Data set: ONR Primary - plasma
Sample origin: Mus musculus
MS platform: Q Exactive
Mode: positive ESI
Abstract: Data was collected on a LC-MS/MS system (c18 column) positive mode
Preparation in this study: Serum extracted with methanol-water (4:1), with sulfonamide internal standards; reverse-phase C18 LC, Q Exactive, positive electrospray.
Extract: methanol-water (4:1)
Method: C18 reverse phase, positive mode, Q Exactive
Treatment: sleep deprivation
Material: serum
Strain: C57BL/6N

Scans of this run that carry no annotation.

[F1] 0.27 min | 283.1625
top (> 50 %): [166.0839, 140.0681]
mid (5–20 %): [283.1624]
low (≤ 5 %): [167.0874, 74.0966, 141.0715]

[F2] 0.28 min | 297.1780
top (> 50 %): [180.0994]
high (20–50 %): [140.0681, 166.0839]
mid (5–20 %): [297.1779, 169.9857, 80.9480, 104.1070]
low (≤ 5 %): [181.1030, 150.0139, 82.9450]

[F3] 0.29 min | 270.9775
top (> 50 %): [80.9480, 214.0062]
high (20–50 %): [96.9218, 135.0028, 140.0682]
mid (5–20 %): [234.9817, 212.9746, 212.9994, 62.9822, 82.9450]

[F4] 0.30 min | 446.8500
top (> 50 %): [96.9218]
high (20–50 %): [214.0063, 271.9647, 80.9480, 98.9189]
mid (5–20 %): [82.9451, 126.0550, 135.0029, 234.9819, 212.9747]

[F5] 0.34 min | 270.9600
top (> 50 %): [80.9480]
high (20–50 %): [234.9814]
mid (5–20 %): [212.9998, 214.0061, 166.0978, 212.9751, 140.0683, 243.0042, 226.9563]
low (≤ 5 %): [139.0504]

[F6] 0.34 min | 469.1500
top (> 50 %): [469.1539, 123.0529]
high (20–50 %): [243.0949, 143.0316, 226.0452, 226.0685]
mid (5–20 %): [349.1119, 130.0501, 249.0477, 312.1148]

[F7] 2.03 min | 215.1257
top (> 50 %): [215.1255, 151.9375]
high (20–50 %): [133.9267, 174.9539, 141.0000]
mid (5–20 %): [149.9402, 131.9297, 150.9413, 172.9565, 158.0271]

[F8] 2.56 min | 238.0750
top (> 50 %): [215.0591]
high (20–50 %): [59.0496, 238.0750, 233.0699]
mid (5–20 %): [215.0106, 197.0479, 206.1180, 134.9038, 56.9652]
low (≤ 5 %): [214.9144]

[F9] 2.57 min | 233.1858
top (> 50 %): [130.0652]
mid (5–20 %): [107.9599, 84.9597, 210.9502, 215.0592, 131.0686]
low (≤ 5 %): [181.9979, 158.9292, 118.1545, 74.0718]

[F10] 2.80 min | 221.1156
top (> 50 %): [221.1151, 139.9240]
high (20–50 %): [174.9852, 157.9348]
mid (5–20 %): [198.0006, 163.0750, 180.9509, 179.1065, 175.0275, 98.9752]

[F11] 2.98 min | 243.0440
top (> 50 %): [197.0120]
high (20–50 %): [179.0015, 215.0227, 220.0282, 105.0336]
mid (5–20 %): [220.9926, 56.9652, 243.0440, 211.0272]
low (≤ 5 %): [202.0166]

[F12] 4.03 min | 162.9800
top (> 50 %): [121.9579, 145.0648]
high (20–50 %): [117.0699, 139.9822, 100.0244]
mid (5–20 %): [80.9315, 139.9686, 116.9662, 123.0403, 80.9451]

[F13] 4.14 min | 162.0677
top (> 50 %): [121.9579]
high (20–50 %): [139.9821]
mid (5–20 %): [80.9315, 139.9686, 84.9599, 116.9664, 138.9859, 118.0652, 80.9451, 145.0648]

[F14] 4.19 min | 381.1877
top (> 50 %): [362.2322, 381.1885]
high (20–50 %): [363.2359, 330.2078]
mid (5–20 %): [220.1339, 197.0928, 185.8663, 161.9684]

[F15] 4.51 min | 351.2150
top (> 50 %): [287.1165, 305.1267]
high (20–50 %): [351.2149, 269.1057, 310.1328]
mid (5–20 %): [328.1422, 288.1198]
low (≤ 5 %): [251.0956, 138.0221, 319.1457]

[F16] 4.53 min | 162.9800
top (> 50 %): [121.9579]
high (20–50 %): [139.9822, 100.0244]
mid (5–20 %): [80.9315, 139.9685, 123.0404, 116.9662, 80.9452, 118.0350, 82.0139]

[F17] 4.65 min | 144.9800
top (> 50 %): [121.9662]
high (20–50 %): [62.9295, 103.9556]
mid (5–20 %): [144.9823]
low (≤ 5 %): [122.0192, 135.9819, 131.9618, 122.9697]

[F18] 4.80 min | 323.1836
top (> 50 %): [323.1846, 290.2116, 262.2169]
high (20–50 %): [291.2148, 74.9311]
mid (5–20 %): [263.2198, 299.9734, 277.8523, 217.0368, 115.9576]

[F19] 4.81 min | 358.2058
top (> 50 %): [335.1893, 317.1784]
high (20–50 %): [358.2053]
mid (5–20 %): [56.9652, 353.2003]
low (≤ 5 %): [336.1942, 318.1833, 349.2064, 233.0637]

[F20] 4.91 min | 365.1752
top (> 50 %): [301.1322, 319.1431]
high (20–50 %): [283.1218, 324.1469]
mid (5–20 %): [342.1598, 245.1065, 307.2723, 126.0526, 227.0959, 265.1118]

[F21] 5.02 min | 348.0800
top (> 50 %): [307.0486, 225.0437]
high (20–50 %): [251.0231, 269.0334, 348.0758, 325.0597, 84.9601]
mid (5–20 %): [207.0336, 274.0390, 243.0542]

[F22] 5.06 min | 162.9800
top (> 50 %): [121.9580]
mid (5–20 %): [100.0244, 80.9315, 139.9822, 139.9686, 123.0404]
low (≤ 5 %): [82.0138, 118.0349, 116.9663, 98.9420]

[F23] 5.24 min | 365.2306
top (> 50 %): [365.2304]
mid (5–20 %): [319.1696, 95.0850, 302.7522, 151.1102, 324.1741]

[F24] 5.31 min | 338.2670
top (> 50 %): [338.2671]
mid (5–20 %): [84.9598]
low (≤ 5 %): [232.9281, 320.2236, 297.1006, 276.8196, 75.0671, 125.0937, 327.2130, 102.9712]

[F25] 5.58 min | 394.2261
top (> 50 %): [329.1636, 353.2002, 347.1747]
high (20–50 %): [311.1516, 330.1666, 371.2111, 352.1808, 394.2262, 241.1112, 335.1894]

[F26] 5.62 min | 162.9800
top (> 50 %): [121.9579]
high (20–50 %): [100.0243]
mid (5–20 %): [80.9315, 139.9683, 139.9820, 123.0402, 118.0348, 105.0335, 82.0139]
low (≤ 5 %): [140.0298]

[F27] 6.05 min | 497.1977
top (> 50 %): [479.1873, 343.1947]
high (20–50 %): [210.9679, 497.1987, 154.9417, 184.0733, 172.9523, 473.1975]
mid (5–20 %): [228.9786, 136.9313]

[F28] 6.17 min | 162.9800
top (> 50 %): [121.9579]
mid (5–20 %): [80.9315, 100.0243, 139.9684, 123.0405, 139.9821]
low (≤ 5 %): [118.0349, 82.0140, 98.9419, 107.0853]

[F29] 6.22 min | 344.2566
top (> 50 %): [344.2570]
mid (5–20 %): [81.0701, 159.0649, 95.0855]
low (≤ 5 %): [67.0546, 303.1740, 97.1011, 104.1069, 135.1164, 109.1016]

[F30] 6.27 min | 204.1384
top (> 50 %): [204.1384, 113.9638]
high (20–50 %): [121.9579, 154.9904]
mid (5–20 %): [131.9743, 162.9846, 112.9667, 139.9688]
low (≤ 5 %): [139.9812, 72.9374]

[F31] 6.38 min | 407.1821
top (> 50 %): [407.1833, 343.1570, 325.1456]
high (20–50 %): [366.1742]
mid (5–20 %): [129.0528, 384.1596, 342.1604, 241.1463]
low (≤ 5 %): [400.6777, 178.9521]

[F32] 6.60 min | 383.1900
top (> 50 %): [341.1786]
high (20–50 %): [342.1818, 359.1892]
mid (5–20 %): [56.9652, 360.1933, 71.9523, 296.2946]
low (≤ 5 %): [343.2141, 69.0701, 247.0643]

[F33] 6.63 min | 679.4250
top (> 50 %): [341.1789, 359.1896]
high (20–50 %): [382.2054]
mid (5–20 %): [400.2149, 342.1809, 89.0596, 360.1940]
low (≤ 5 %): [377.1997, 133.0858, 383.2079]

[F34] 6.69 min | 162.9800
top (> 50 %): [121.9579]
mid (5–20 %): [80.9315, 100.0244, 139.9683, 123.0402]
low (≤ 5 %): [118.0347, 82.0139, 98.9420, 105.0334, 139.9819]

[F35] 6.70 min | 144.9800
top (> 50 %): [121.9662]
high (20–50 %): [103.9556, 62.9295]
mid (5–20 %): [144.9822]
low (≤ 5 %): [131.9618, 135.9818, 122.9696]

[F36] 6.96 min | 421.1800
top (> 50 %): [339.2207, 357.2318, 321.2105]
high (20–50 %): [380.2472, 362.2365]
mid (5–20 %): [340.2281, 71.0857]
low (≤ 5 %): [81.0699, 379.2386, 302.3648]

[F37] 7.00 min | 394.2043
top (> 50 %): [353.1765, 371.1881, 394.2036]
high (20–50 %): [351.1604]
mid (5–20 %): [352.1797, 336.1867, 354.1798, 81.0699, 385.2042, 370.1928]

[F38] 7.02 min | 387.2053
top (> 50 %): [285.1733, 303.1839]
high (20–50 %): [308.1889]
mid (5–20 %): [346.1412, 267.1626, 326.2005, 341.2000, 387.2071, 286.1765, 345.1455]

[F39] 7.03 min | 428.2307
top (> 50 %): [285.1733, 303.1838]
high (20–50 %): [387.2055, 308.1890, 341.1998]
mid (5–20 %): [267.1623, 324.3258, 326.2002, 428.2354, 382.2263]

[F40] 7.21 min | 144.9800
top (> 50 %): [121.9661]
high (20–50 %): [103.9555, 62.9294]
mid (5–20 %): [144.9821]
low (≤ 5 %): [131.9616, 135.9818, 122.9697]

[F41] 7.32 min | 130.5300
top (> 50 %): [87.0041]
high (20–50 %): [113.9636, 110.0200, 77.9989, 88.0042]
mid (5–20 %): [98.0136, 111.0202, 112.9668, 94.0118, 89.0083]

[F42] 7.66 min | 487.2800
top (> 50 %): [451.3026]
mid (5–20 %): [452.3053, 313.2038]
low (≤ 5 %): [405.2072, 369.2290, 331.2145, 161.1323, 295.1939, 307.1506, 314.2054]

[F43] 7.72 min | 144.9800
top (> 50 %): [121.9662]
high (20–50 %): [103.9556, 62.9295]
mid (5–20 %): [144.9822]
low (≤ 5 %): [131.9618, 135.9819, 122.9698]

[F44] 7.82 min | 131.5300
top (> 50 %): [88.0043, 87.0041, 111.0202]
high (20–50 %): [113.9637, 110.0200, 97.0096, 77.9989, 115.9641]
mid (5–20 %): [89.0020, 112.0179]

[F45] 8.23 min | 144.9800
top (> 50 %): [121.9661]
high (20–50 %): [103.9556, 62.9294]
mid (5–20 %): [144.9821]
low (≤ 5 %): [131.9617, 135.9818, 122.9695]

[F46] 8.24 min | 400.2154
top (> 50 %): [121.9661, 144.9822]
high (20–50 %): [359.2164]
mid (5–20 %): [205.0284, 103.9555, 57.0703, 233.0597, 162.9694, 259.1494, 219.0445]

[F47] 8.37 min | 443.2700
top (> 50 %): [341.2361]
high (20–50 %): [364.2522, 323.2260, 359.2472]
mid (5–20 %): [443.2658, 382.2636, 405.2781, 397.2635]
low (≤ 5 %): [342.2414, 69.0703]

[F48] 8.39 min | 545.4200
top (> 50 %): [545.4175]
mid (5–20 %): [104.1068, 527.4041, 95.0856, 184.0734]
low (≤ 5 %): [109.1011, 514.7570, 67.0546, 80.9479, 373.9242]

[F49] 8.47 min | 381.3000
top (> 50 %): [381.2968, 95.0856, 81.0700]
high (20–50 %): [57.0704, 109.1013, 67.0546, 97.1014, 71.0858, 69.0703, 129.0480]

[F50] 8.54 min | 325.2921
top (> 50 %): [93.0367, 75.0263]
high (20–50 %): [116.0526, 325.2917]
mid (5–20 %): [107.0523, 284.2947]
low (≤ 5 %): [69.0703, 261.8949, 284.9101, 83.0858]

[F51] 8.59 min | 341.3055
top (> 50 %): [341.3076, 57.0703, 71.0859]
high (20–50 %): [95.0856, 85.1013, 81.0701, 83.0858, 57.0339]
mid (5–20 %): [97.1012, 109.1012]

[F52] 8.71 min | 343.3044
top (> 50 %): [93.0367, 75.0263, 116.0527]
high (20–50 %): [283.2624]
mid (5–20 %): [343.3039, 69.0702, 284.2649, 107.0528]
low (≤ 5 %): [83.0857, 297.8915]

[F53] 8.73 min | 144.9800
top (> 50 %): [121.9661]
high (20–50 %): [103.9556, 62.9294]
mid (5–20 %): [144.9821]
low (≤ 5 %): [131.9617, 135.9818, 80.9395, 122.9696]

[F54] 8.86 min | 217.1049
top (> 50 %): [217.1049, 153.9371, 135.9265]
high (20–50 %): [176.9532, 151.9398, 133.9299, 174.9554]
mid (5–20 %): [152.9378, 80.9480, 152.9646]

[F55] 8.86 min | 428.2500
top (> 50 %): [144.9823, 121.9663]
mid (5–20 %): [162.9691, 103.9557, 205.0285, 219.0442, 287.1805, 233.0602, 247.0752]
low (≤ 5 %): [194.9585]

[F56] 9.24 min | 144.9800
top (> 50 %): [121.9662]
high (20–50 %): [103.9556, 62.9295]
mid (5–20 %): [144.9822]
low (≤ 5 %): [131.9618, 135.9819, 122.9698]

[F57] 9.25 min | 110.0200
top (> 50 %): [87.0042]
high (20–50 %): [77.9990]
mid (5–20 %): [110.0201, 69.0451, 94.0119, 96.0093]
low (≤ 5 %): [88.0043, 99.0139, 72.9374, 93.0448]

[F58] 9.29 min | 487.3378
top (> 50 %): [375.2085]
high (20–50 %): [319.1458, 431.2711, 263.0839]
mid (5–20 %): [376.2123]
low (≤ 5 %): [57.0705, 282.2904, 72.9072, 241.9554, 62.9020]

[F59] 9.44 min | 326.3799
top (> 50 %): [326.3777]
mid (5–20 %): [261.8953, 186.2213]
low (≤ 5 %): [57.0704, 233.8997, 321.1663, 284.9090, 256.9177, 243.8832, 88.0747]

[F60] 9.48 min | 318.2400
top (> 50 %): [318.2404]
mid (5–20 %): [295.0905, 276.8767, 253.8639, 212.1283]

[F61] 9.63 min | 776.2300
top (> 50 %): [355.0702, 91.0575, 299.0615, 285.0094, 359.0286, 73.0471]
high (20–50 %): [225.0433, 114.0734, 223.0641, 167.0555]

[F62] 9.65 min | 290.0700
top (> 50 %): [267.0584]
high (20–50 %): [265.0429]
mid (5–20 %): [144.9821, 166.9699, 222.0004, 288.0586, 125.9980, 150.9927, 144.9048, 115.9433]

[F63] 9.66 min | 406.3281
top (> 50 %): [406.3316]
high (20–50 %): [360.3238, 391.2231, 390.2237]
mid (5–20 %): [145.0999, 56.9686, 50.0074]

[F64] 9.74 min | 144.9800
top (> 50 %): [121.9661]
high (20–50 %): [103.9556, 62.9295]
mid (5–20 %): [144.9822]
low (≤ 5 %): [131.9617, 135.9818, 80.9395]

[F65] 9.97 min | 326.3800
top (> 50 %): [326.3778]
mid (5–20 %): [280.8111, 261.8946, 303.8268, 115.9639, 186.2215]
low (≤ 5 %): [233.8997, 116.9714, 284.9102, 89.0596]

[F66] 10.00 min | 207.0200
top (> 50 %): [115.9641]
high (20–50 %): [156.9907]
mid (5–20 %): [133.9747, 184.0016, 165.9910, 207.0178]
low (≤ 5 %): [116.9724, 165.1136, 129.9801, 138.9801]

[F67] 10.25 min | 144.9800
top (> 50 %): [121.9662]
high (20–50 %): [103.9556, 62.9295]
mid (5–20 %): [144.9822]
low (≤ 5 %): [131.9617, 135.9819]

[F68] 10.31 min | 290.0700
top (> 50 %): [267.0583, 290.0739]
high (20–50 %): [265.0432]
mid (5–20 %): [163.0177, 267.9195, 139.9225, 244.9039, 166.9701, 150.9922, 125.9976]

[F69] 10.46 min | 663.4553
top (> 50 %): [495.2654, 439.2019]
high (20–50 %): [551.3273, 383.1401]
mid (5–20 %): [57.0703, 327.0758, 607.3903, 59.0495, 510.3624, 343.8570]

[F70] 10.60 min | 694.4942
top (> 50 %): [495.2661, 439.2029, 607.3917]
high (20–50 %): [551.3275, 383.1410, 663.4548, 57.0704]
mid (5–20 %): [327.0785, 496.2674]
low (≤ 5 %): [59.0496]

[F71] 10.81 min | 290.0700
top (> 50 %): [267.0589]
high (20–50 %): [244.9034, 265.0433]
mid (5–20 %): [125.9977, 163.0177, 267.9215, 202.8936, 151.1229, 243.9215, 139.9222]

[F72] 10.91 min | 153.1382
top (> 50 %): [153.1386, 112.0179]
high (20–50 %): [89.0020, 111.0202]
mid (5–20 %): [88.0043, 98.0073, 117.9595, 100.0145, 113.0166, 83.0479]

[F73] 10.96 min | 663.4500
top (> 50 %): [495.2656, 439.2033, 551.3291]
high (20–50 %): [383.1393, 607.3916, 327.0779, 57.0704]
mid (5–20 %): [552.3303, 219.1433]
low (≤ 5 %): [202.9369]

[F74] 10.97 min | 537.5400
top (> 50 %): [282.2786]
high (20–50 %): [281.2953]
mid (5–20 %): [299.3053]
low (≤ 5 %): [283.2812, 427.0788, 114.9843, 417.3627, 221.0320, 93.9785]

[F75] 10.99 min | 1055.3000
top (> 50 %): [299.0611, 239.0948, 91.0573, 355.0696, 167.0554, 225.0433]
high (20–50 %): [73.0470, 359.0283, 285.0093, 149.0450]

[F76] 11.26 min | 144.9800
top (> 50 %): [121.9661]
high (20–50 %): [103.9556, 62.9295]
mid (5–20 %): [144.9821]
low (≤ 5 %): [131.9617, 135.9818, 122.9698]

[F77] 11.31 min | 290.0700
top (> 50 %): [267.0584, 244.9040]
high (20–50 %): [267.9194, 265.0432]
mid (5–20 %): [125.9974, 121.9662, 202.8941, 243.9204, 266.9362, 166.9699]

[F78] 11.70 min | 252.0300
top (> 50 %): [229.0147]
high (20–50 %): [252.0307]
mid (5–20 %): [230.0112, 224.0935, 196.0602, 193.0725]
low (≤ 5 %): [227.9809, 243.0286, 73.0288, 192.0764]

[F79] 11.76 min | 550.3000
top (> 50 %): [90.9767]
high (20–50 %): [158.9640, 226.9521, 80.9481]
mid (5–20 %): [82.9450, 218.9198]
low (≤ 5 %): [348.2993, 264.0005, 216.9236, 51.9531]

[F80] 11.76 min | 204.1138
top (> 50 %): [121.9661, 181.0032]
high (20–50 %): [144.9821, 162.9926]
mid (5–20 %): [139.9766, 103.9555, 113.9637, 62.9294]
low (≤ 5 %): [190.9987, 135.9818]

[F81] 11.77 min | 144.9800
top (> 50 %): [121.9661]
high (20–50 %): [62.9294, 103.9555]
mid (5–20 %): [144.9821]
low (≤ 5 %): [131.9616, 135.9817]

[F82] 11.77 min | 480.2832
top (> 50 %): [90.9766, 80.9480, 82.9452, 216.9225, 362.8652]
high (20–50 %): [158.9641, 218.9195, 456.9145, 226.9513, 126.0218]
